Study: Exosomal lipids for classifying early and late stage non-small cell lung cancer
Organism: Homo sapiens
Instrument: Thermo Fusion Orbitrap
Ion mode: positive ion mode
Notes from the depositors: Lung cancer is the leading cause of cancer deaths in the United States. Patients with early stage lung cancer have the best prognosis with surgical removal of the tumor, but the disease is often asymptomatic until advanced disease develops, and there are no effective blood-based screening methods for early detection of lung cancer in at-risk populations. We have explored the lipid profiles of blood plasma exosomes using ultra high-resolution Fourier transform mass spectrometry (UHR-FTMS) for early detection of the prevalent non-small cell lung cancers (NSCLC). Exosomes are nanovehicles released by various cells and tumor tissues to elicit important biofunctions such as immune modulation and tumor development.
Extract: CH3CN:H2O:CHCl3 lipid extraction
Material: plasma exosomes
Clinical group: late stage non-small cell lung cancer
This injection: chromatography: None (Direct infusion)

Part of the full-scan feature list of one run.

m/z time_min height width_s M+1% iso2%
514.322 2.30 1.2e5 65 - -
544.340 2.30 1.1e5 97 - -
789.620 2.39 3.6e5 134 - -
758.650 2.39 9.6e4 48 - -
757.557 2.39 8.8e4 27 - -
758.222 2.48 1.4e5 108 - -
573.440 2.48 1.2e5 48 - -
252.159 2.48 1.0e5 48 - -
745.643 2.48 9.8e4 48 - -
453.188 2.57 1.0e5 65 - -
337.235 2.75 1.6e5 65 - -
778.590 2.75 1.5e5 65 - -
812.672 2.75 1.3e5 54 - -
786.503 2.75 1.2e5 113 - -
485.388 2.75 1.1e5 54 - -
344.228 2.84 1.8e6 97 - -
258.279 2.84 5.3e5 161 - -
652.418 2.84 2.4e5 151 - -
315.309 2.84 1.6e5 156 - -
256.300 2.84 1.5e5 113 - -
577.519 2.84 1.4e5 134 - -
514.322 2.84 1.4e5 38 - -
906.760 2.84 1.3e5 129 - -
518.322 2.84 1.2e5 113 - -
903.741 2.84 1.2e5 102 - -
474.270 2.93 1.4e5 86 - -
696.438 3.02 1.6e5 65 - -
890.817 3.02 1.5e5 124 - -
731.606 3.02 1.4e5 145 - -
574.286 3.02 1.2e5 97 - -
740.676 3.02 1.2e5 86 - -
810.557 3.02 1.2e5 65 - -
883.772 3.02 1.2e5 108 - -
702.588 3.02 1.1e5 75 - -
874.786 3.11 3.2e6 102 - -
900.802 3.11 1.2e6 108 - -
690.427 3.11 1.8e5 32 - -
284.258 3.11 1.6e5 140 - -
328.357 3.11 1.4e5 124 - -
562.343 3.11 1.4e5 124 - -
932.726 3.11 1.2e5 32 - -
338.342 3.20 1.9e7 118 - -
244.263 3.20 5.9e6 134 13 -
432.280 3.20 5.0e6 124 18 -
476.307 3.20 4.5e6 124 21 -
388.254 3.20 4.2e6 129 17 -
288.290 3.20 4.1e6 167 - -
520.333 3.20 3.1e6 75 22 -
195.102 3.20 3.0e6 54 9 -
272.295 3.20 2.3e6 140 18 -
221.154 3.20 2.1e6 32 13 -
564.359 3.20 2.0e6 75 23 -
529.462 3.20 1.3e6 32 37 -
516.302 3.20 1.0e6 75 24 -
604.354 3.20 9.5e5 70 30 -
371.228 3.20 8.9e5 124 - -
327.201 3.20 8.3e5 161 15 -
608.385 3.20 7.7e5 70 27 -
472.275 3.20 7.7e5 70 23 -
648.380 3.20 6.9e5 70 32 -
255.159 3.20 5.8e5 32 - -
578.514 3.20 5.4e5 32 30 -
271.274 3.20 4.9e5 70 - -
764.574 3.20 4.8e5 48 - -
692.406 3.20 4.4e5 65 33 -
428.249 3.20 4.2e5 156 - -
369.384 3.20 4.0e5 48 - -
652.412 3.20 3.8e5 70 37 -
223.133 3.20 3.7e5 22 - -
239.128 3.20 3.7e5 38 - -
271.154 3.20 3.7e5 32 - -
415.254 3.20 3.1e5 70 - -
853.805 3.20 3.1e5 118 - -
200.237 3.20 3.1e5 70 - -
225.112 3.20 2.7e5 32 - -
906.710 3.20 2.5e5 70 62 -
299.306 3.20 2.4e5 70 - -
862.786 3.20 2.2e5 75 - -
473.399 3.20 2.2e5 27 - -
267.159 3.20 2.1e5 32 - -
277.216 3.20 2.1e5 32 - -
569.461 3.20 1.9e5 151 - -
332.316 3.20 1.9e5 75 - -
430.265 3.20 1.8e5 145 - -
558.349 3.20 1.8e5 75 - -
474.291 3.20 1.7e5 145 - -
386.238 3.20 1.6e5 151 - -
410.472 3.20 1.5e5 145 - -
610.184 3.20 1.5e5 91 - -
205.159 3.20 1.5e5 145 - -
446.254 3.20 1.4e5 32 - -
337.329 3.20 1.4e5 86 - -
730.619 3.20 1.4e5 86 - -
674.672 3.20 1.4e5 140 - -
303.193 3.20 1.4e5 65 - -
377.233 3.20 1.4e5 43 - -
646.401 3.20 1.4e5 43 - -
253.143 3.20 1.4e5 59 - -
602.375 3.20 1.4e5 140 - -
692.480 3.20 1.4e5 86 - -
312.326 3.20 1.3e5 54 - -
282.279 3.20 1.3e5 151 - -
699.669 3.20 1.3e5 38 - -
537.572 3.20 1.3e5 38 - -
926.817 3.20 1.2e5 124 - -
700.484 3.20 1.2e5 54 - -
759.638 3.20 1.1e5 70 - -
219.174 3.29 7.8e6 54 15 -
193.122 3.29 4.6e6 32 11 -
560.328 3.29 1.2e6 75 24 -
209.117 3.29 9.9e5 27 - -
279.232 3.29 8.4e5 27 - -
228.269 3.29 6.6e5 86 - -
249.185 3.29 5.4e5 43 - -
694.496 3.29 4.8e5 43 39 -
283.190 3.29 4.4e5 27 - -
299.185 3.29 3.4e5 27 - -
173.449 3.29 3.2e5 65 - -
241.143 3.29 3.0e5 27 - -
269.138 3.29 2.6e5 27 - -
237.149 3.29 2.6e5 27 - -
564.499 3.29 2.5e5 48 - -
207.174 3.29 2.4e5 48 - -
253.180 3.29 2.2e5 43 - -
331.224 3.29 2.2e5 43 - -
285.170 3.29 2.1e5 32 - -
277.180 3.29 2.1e5 156 - -
251.164 3.29 2.1e5 86 - -
313.201 3.29 2.0e5 32 - -
736.433 3.29 2.0e5 81 - -
269.175 3.29 1.9e5 75 - -
399.246 3.29 1.4e5 38 - -
202.080 3.56 1.4e3 29 - -
205.092 3.56 1.1e3 29 - -
201.082 3.56 2.4e2 29 - -
202.079 3.66 2.6e3 29 - -
202.081 3.66 1.1e3 29 - -
1389.950 3.66 5.6e2 29 - -
201.970 3.66 4.2e2 23 - -
1489.944 3.66 4.1e2 29 - -
557.599 3.66 3.0e2 29 - -
190.078 3.66 2.6e2 23 - -
202.078 3.76 5.8e5 29 18 -
201.070 3.76 2.2e3 29 - -
214.065 3.76 9.9e2 29 - -
178.078 3.76 5.4e2 29 - -
1170.450 3.76 3.0e2 29 - -
204.093 3.86 7.6e3 23 - -
205.101 3.86 1.6e3 29 - -
190.065 3.86 9.0e2 29 - -
200.062 3.86 5.9e2 29 - -
201.640 3.86 4.6e2 29 - -
202.104 3.86 3.6e2 29 - -
202.087 3.86 3.0e2 29 - -
874.786 4.24 2.1e6 22 - -
446.120 4.33 1.2e5 194 - -
220.182 4.33 1.1e5 48 - -
652.697 4.33 9.9e4 216 - -
647.459 4.42 1.3e6 97 41 9
577.519 4.42 1.1e5 54 - -
252.159 4.42 8.8e4 48 - -
810.601 4.51 2.5e6 38 - -
789.619 4.51 3.6e5 32 31 -
750.559 4.51 1.3e5 135 - -
778.590 4.51 9.4e4 48 - -
670.468 4.51 9.1e4 119 - -
338.342 4.60 1.8e7 103 - -
874.786 4.60 3.1e6 48 - -
824.770 4.60 1.3e6 301 - -
900.801 4.60 1.1e6 65 - -
822.755 4.60 1.0e6 253 - -
879.820 4.60 6.8e5 151 - -
548.504 4.60 3.1e5 130 33 -
764.574 4.60 3.0e5 59 45 -
853.805 4.60 2.7e5 65 - -
389.257 4.60 2.1e5 54 - -
569.460 4.60 1.8e5 38 - -
635.456 4.60 1.6e5 167 - -
376.319 4.60 1.6e5 54 - -
674.672 4.60 1.5e5 140 - -
601.560 4.60 1.4e5 199 - -
871.758 4.60 1.4e5 269 - -
617.356 4.60 1.4e5 161 - -
987.930 4.60 1.3e5 161 - -
878.729 4.60 1.3e5 199 - -
703.654 4.60 1.3e5 32 - -
529.414 4.60 1.3e5 323 - -
758.651 4.60 1.2e5 38 - -
701.559 4.60 1.2e5 156 - -
463.801 4.60 1.1e5 38 - -
786.503 4.60 1.1e5 102 - -
858.482 4.60 1.1e5 172 - -
537.535 4.60 1.1e5 194 - -
453.188 4.60 1.1e5 188 - -
357.716 4.60 1.1e5 48 - -
907.852 4.60 1.1e5 167 - -
474.270 4.60 1.1e5 172 - -
689.606 4.60 1.1e5 32 - -
879.811 4.60 1.1e5 129 - -
367.376 4.60 1.1e5 59 - -
